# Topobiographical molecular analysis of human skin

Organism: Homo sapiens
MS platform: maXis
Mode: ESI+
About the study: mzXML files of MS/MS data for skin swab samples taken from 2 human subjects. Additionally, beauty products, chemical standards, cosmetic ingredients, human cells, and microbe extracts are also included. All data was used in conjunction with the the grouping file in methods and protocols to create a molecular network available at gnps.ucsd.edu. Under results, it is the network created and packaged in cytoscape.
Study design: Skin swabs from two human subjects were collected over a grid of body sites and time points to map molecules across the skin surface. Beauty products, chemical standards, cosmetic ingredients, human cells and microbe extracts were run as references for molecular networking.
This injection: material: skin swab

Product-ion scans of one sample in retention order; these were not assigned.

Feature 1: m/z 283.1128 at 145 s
mz,intensity
283.114,999
281.135,330
265.139,184
209.079,83
121.067,66
169.086,57
209.113,57
167.100,52
267.161,52
206.094,50

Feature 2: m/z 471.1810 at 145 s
mz,intensity
471.184,999
243.081,156
120.080,65
383.267,65
181.047,55
249.111,50
209.078,49
369.248,47
312.228,46
261.145,42

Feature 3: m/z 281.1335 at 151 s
mz,intensity
281.135,999
265.141,344
279.118,198
149.024,172
115.117,129
252.095,125
223.130,121
130.066,116
149.090,116
140.107,108

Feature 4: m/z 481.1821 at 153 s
mz,intensity
137.058,999
315.120,577
297.103,191
285.108,166
316.126,153
194.070,122
122.038,115
271.097,113
138.061,111
237.083,103

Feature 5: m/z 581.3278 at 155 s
mz,intensity
337.103,999
581.326,481
267.155,339
283.151,293
271.114,280
338.103,230
297.163,205
367.145,176
421.148,176
579.309,171

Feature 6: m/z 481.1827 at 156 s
mz,intensity
137.059,999
315.121,710
297.110,286
285.108,226
265.088,202
316.123,175
451.165,162
181.048,150
194.072,147
253.083,132

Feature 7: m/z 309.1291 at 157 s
mz,intensity
309.130,999
307.148,228
234.082,222
266.078,133
289.135,130
147.082,124
169.115,124
170.057,109
181.082,103
217.114,95

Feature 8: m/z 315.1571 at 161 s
mz,intensity
149.058,999
279.136,734
120.079,329
313.159,252
237.091,246
105.033,213
107.048,192
211.072,174
295.127,174
280.138,146

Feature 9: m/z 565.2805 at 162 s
mz,intensity
565.281,999
181.048,339
365.134,225
343.100,148
563.136,144
338.109,141
366.131,141
321.137,137
249.113,134
337.104,134

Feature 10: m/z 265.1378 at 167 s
mz,intensity
265.140,999
235.064,128
263.121,110
247.134,102
145.099,89
105.070,87
215.095,84
193.057,82
167.108,77
249.112,77

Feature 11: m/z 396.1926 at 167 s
mz,intensity
203.120,999
231.115,776
265.154,342
158.097,221
204.122,149
166.086,143
205.116,114
232.116,112
396.197,93
177.090,81

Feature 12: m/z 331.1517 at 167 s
mz,intensity
287.125,999
149.058,893
151.074,814
255.100,770
285.109,586
189.089,560
105.033,489
237.090,420
137.059,410
313.140,379

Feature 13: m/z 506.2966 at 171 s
mz,intensity
453.249,999
147.045,577
191.073,456
235.101,349
506.297,314
455.251,253
189.092,240
454.253,216
103.019,200
411.198,197

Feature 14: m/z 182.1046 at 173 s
mz,intensity
182.105,999
163.132,945
107.069,129
164.135,90
154.074,57
145.016,31
131.035,30
149.049,22
165.137,22

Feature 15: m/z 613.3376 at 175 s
mz,intensity
613.340,999
267.154,383
268.160,237
207.154,169
325.209,146
610.312,146
143.083,143
337.090,135
369.221,128
181.047,120

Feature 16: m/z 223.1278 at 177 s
mz,intensity
223.128,999
214.120,456
160.071,153
151.072,137
165.087,124
214.083,79
173.083,74
208.122,74
109.060,71
139.113,71

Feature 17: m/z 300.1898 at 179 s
mz,intensity
300.190,999
282.180,576
183.097,142
177.089,134
141.068,119
185.116,103
239.125,101
158.094,93
125.058,90
252.164,90

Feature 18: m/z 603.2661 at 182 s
mz,intensity
415.162,999
227.058,374
245.069,304
416.165,243
209.048,192
263.079,171
433.172,49
417.166,38
228.061,28
210.050,28

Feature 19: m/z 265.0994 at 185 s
mz,intensity
209.114,999
205.084,635
115.051,603
249.148,525
263.122,406
190.062,390
173.059,312
249.112,250
104.064,229
231.136,219

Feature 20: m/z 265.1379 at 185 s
mz,intensity
265.140,999
209.115,212
249.144,158
263.122,149
231.137,66
173.058,64
229.142,61
207.136,58
191.107,57
187.107,45

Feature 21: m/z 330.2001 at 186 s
mz,intensity
149.059,999
155.106,701
287.119,262
105.031,230
295.155,226
313.180,202
163.075,190
241.150,166
253.124,163
147.043,139

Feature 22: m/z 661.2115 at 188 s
mz,intensity
181.047,999
319.112,437
320.122,271
199.060,265
177.055,182
182.050,172
301.109,166
365.137,166
129.101,163
343.101,156

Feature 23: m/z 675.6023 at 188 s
mz,intensity
365.133,999
337.102,558
675.608,242
338.105,179
181.047,133
366.138,124
393.184,119
337.199,116
163.073,102
333.120,102

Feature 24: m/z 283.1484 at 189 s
mz,intensity
283.150,999
253.085,165
165.070,61
225.084,57
181.060,50
125.058,46
209.114,41
227.125,40
281.137,39
223.134,37

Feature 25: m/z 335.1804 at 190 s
mz,intensity
335.181,999
149.057,149
233.106,86
238.093,76
312.047,70
123.116,67
127.106,67
189.125,67
265.077,67
105.034,65

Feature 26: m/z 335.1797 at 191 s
mz,intensity
335.181,999
163.075,203
149.058,170
150.059,170
105.063,166
301.130,138
333.167,138
320.013,129
333.126,129
166.085,124

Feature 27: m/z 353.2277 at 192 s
mz,intensity
353.227,999
351.173,708
351.212,275
335.210,181
237.103,126
105.032,103
128.107,91
295.041,87
190.126,81
191.145,81

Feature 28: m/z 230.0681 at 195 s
mz,intensity
149.058,999
211.096,814
105.031,379
150.062,225
212.098,138
154.090,132
178.999,128
99.040,78
179.103,78
228.154,78

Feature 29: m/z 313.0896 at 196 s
mz,intensity
149.058,999
105.031,327
189.075,117
268.167,94
279.138,94
280.140,92
169.051,87
311.144,85
189.121,83
277.171,81

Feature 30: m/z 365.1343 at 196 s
mz,intensity
365.134,999
363.175,98
195.097,90
243.093,84
305.130,40
145.034,36
165.128,31
268.132,30
267.159,28
277.109,28
